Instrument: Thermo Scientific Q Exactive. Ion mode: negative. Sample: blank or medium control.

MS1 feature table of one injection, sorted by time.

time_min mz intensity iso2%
7.91 118.994 3.9e4 -
7.91 148.052 2.2e4 -
7.92 124.004 3.2e4 -
7.93 119.076 4.7e4 -
7.93 141.070 1.4e5 -
7.95 105.955 2.1e4 -
7.95 117.004 7.1e4 -
7.96 371.951 2.3e4 -
7.98 91.030 6.9e4 -
8.00 234.158 2.5e4 -
8.01 292.923 1.7e5 -
8.01 91.030 5.9e4 -
8.01 442.877 2.6e4 -
8.01 379.881 5.5e4 -
8.02 155.065 2.7e4 -
8.04 95.976 3.0e4 -
8.05 91.030 6.6e4 -
8.05 103.015 2.9e4 -
8.05 93.009 2.3e4 -
8.06 118.994 2.8e4 -
8.08 91.030 7.1e4 -
8.09 117.004 7.3e4 -
8.10 140.963 1.5e5 -
8.10 358.894 1.1e5 -
8.12 147.963 5.0e4 -
8.12 398.887 3.6e4 -
8.12 124.004 3.4e4 -
8.13 377.900 6.3e4 -
8.13 443.872 3.9e4 -
8.13 119.078 3.9e4 -
8.15 91.030 5.3e4 -
8.15 124.004 4.0e4 -
8.15 441.880 2.5e4 -
8.16 247.937 9.2e4 -
8.17 135.045 1.2e5 -
8.20 147.022 4.6e4 -
8.21 117.004 7.5e4 -
8.22 188.033 2.4e4 -
8.24 105.955 2.6e4 -
8.24 91.030 5.3e4 -
8.24 146.908 4.8e4 -
8.24 83.996 3.3e4 -
8.24 136.052 2.2e4 -
8.24 178.062 2.2e4 -
8.25 313.909 1.2e5 -
8.25 401.899 2.4e4 -
8.27 374.868 3.1e4 -
8.33 91.030 4.8e4 -
8.35 175.011 3.3e4 -
8.36 106.025 2.6e4 -
8.36 124.004 4.0e4 -
8.37 440.885 3.0e4 -
8.37 247.990 2.2e4 -
8.38 202.029 2.3e4 -
8.39 140.964 1.5e5 -
8.39 118.994 4.2e4 -
8.40 183.984 1.3e5 -
8.41 91.030 5.4e4 -
8.45 353.882 2.9e4 -
8.45 118.993 5.0e4 -
8.46 91.030 4.1e4 -
8.47 337.908 9.8e4 -
8.48 148.970 7.9e4 -
8.50 147.023 4.6e4 -
8.50 155.063 2.8e4 -
8.53 91.030 4.8e4 -
8.53 422.885 3.5e4 -
8.53 158.046 2.2e4 -
8.53 124.004 3.2e4 -
8.54 118.994 4.0e4 -
8.54 106.025 2.8e4 -
8.54 155.065 2.2e4 -
8.55 356.913 4.1e4 -
8.55 119.061 2.6e4 -
8.56 102.020 7.0e4 -
8.56 308.897 4.9e4 -
8.56 146.910 4.3e4 -
8.56 105.955 3.2e4 -
8.56 154.941 2.2e4 -
8.58 141.071 1.7e5 -
8.60 117.004 7.3e4 -
8.60 258.986 3.0e4 -
8.60 180.941 2.5e4 -
8.61 91.030 4.6e4 -
8.61 106.024 3.0e4 -
8.62 263.012 2.5e4 -
8.63 121.004 2.5e4 -
8.63 100.991 2.5e4 -
8.63 236.971 7.5e4 -
8.64 119.077 5.0e4 -
8.64 127.997 4.7e4 -
8.64 147.023 4.3e4 -
8.64 222.098 2.2e4 -
8.65 91.030 3.7e4 -
8.65 256.995 3.2e4 -
8.65 225.943 2.7e4 -
8.65 202.029 2.6e4 -
8.67 140.963 1.7e5 -
8.67 105.954 3.3e4 -
8.68 91.030 4.0e4 -
8.69 299.006 2.7e4 -
8.69 241.018 2.6e4 -
8.70 283.029 4.0e4 -
8.70 124.004 3.4e4 -
8.70 203.030 2.3e4 -
8.71 232.975 8.1e4 -
8.71 218.006 7.7e4 -
8.71 314.946 5.3e4 -
8.71 236.992 4.5e4 -
8.71 204.000 2.3e4 -
8.71 307.892 2.3e4 -
8.72 91.030 4.6e4 -
8.72 220.996 3.1e4 -
8.72 240.964 2.8e4 -
8.73 202.026 1.3e5 -
8.74 264.925 2.3e4 -
8.75 118.993 4.8e4 -
8.75 126.031 3.3e4 -
8.75 280.957 2.7e4 -
8.75 156.912 2.4e4 -
8.77 156.943 2.3e4 -
8.77 140.964 1.3e5 -
8.77 328.984 2.6e4 -
8.79 141.072 1.3e5 -
8.79 90.971 6.9e4 -
8.79 91.030 5.5e4 -
8.79 119.077 4.7e4 -
8.79 147.024 3.5e4 -
8.79 106.025 2.8e4 -
8.79 135.957 2.6e4 -
8.80 187.097 1.2e5 -
8.80 140.962 1.2e5 -
8.80 136.052 2.5e4 -
8.81 237.091 1.6e5 -
8.81 169.051 2.2e4 -
8.82 118.994 4.2e4 -
8.83 132.030 3.1e4 -
8.84 78.919 2.3e4 -
8.84 141.071 1.2e5 -
8.84 119.077 4.3e4 -
8.84 149.046 2.1e4 -
8.85 91.030 4.5e4 -
8.85 147.023 3.5e4 -
8.86 143.915 1.1e5 -
8.87 140.962 9.2e4 -
8.87 187.905 2.2e4 -
8.89 91.030 5.2e4 -
8.89 395.912 2.2e4 -
8.90 117.004 8.4e4 -
8.91 99.926 1.2e5 -
8.91 306.040 5.7e4 -
8.91 201.113 3.7e4 -
8.91 158.970 2.4e4 -
8.91 119.061 2.2e4 -
8.92 124.004 3.3e4 -
8.94 141.070 1.1e5 -
8.94 140.965 5.5e4 -
8.94 119.076 4.5e4 -
8.94 155.064 3.1e4 -
8.94 147.012 3.0e4 -
8.94 194.906 1.5e5 -
8.95 114.934 5.5e4 -
8.95 169.123 2.2e4 -
8.96 136.892 1.1e5 -
8.96 236.953 5.4e4 -
8.96 135.895 4.9e4 -
8.96 119.061 2.2e4 -
8.96 91.030 6.4e4 -
8.96 132.057 5.4e4 -
8.96 161.913 4.6e4 -
8.96 159.939 2.4e4 -
8.96 107.025 2.4e4 -
8.96 178.062 2.1e4 -
8.97 201.906 3.7e4 -
8.97 140.963 1.2e5 -
8.97 118.993 4.5e4 -
8.97 146.909 3.8e4 -
8.97 94.951 3.3e4 -
8.97 154.940 3.2e4 -
8.97 195.906 3.0e4 -
8.98 117.929 1.2e5 -
8.98 158.939 6.2e4 -
8.98 118.927 3.2e4 -
8.99 96.985 3.1e4 -
8.99 100.010 2.7e4 -
9.00 217.012 2.4e4 -
9.01 155.064 2.9e4 -
9.01 95.011 2.8e4 -
9.01 232.979 2.6e4 -
9.01 96.960 2.3e4 -
9.01 93.009 2.3e4 -
9.03 140.964 1.1e5 -
9.04 141.071 1.2e5 -
9.04 327.057 2.4e4 -
9.05 147.023 3.6e4 -
9.06 91.030 5.7e4 -
9.07 140.962 1.1e5 -
9.07 117.004 7.5e4 -
9.08 147.023 3.8e4 -
9.08 96.960 2.2e4 -
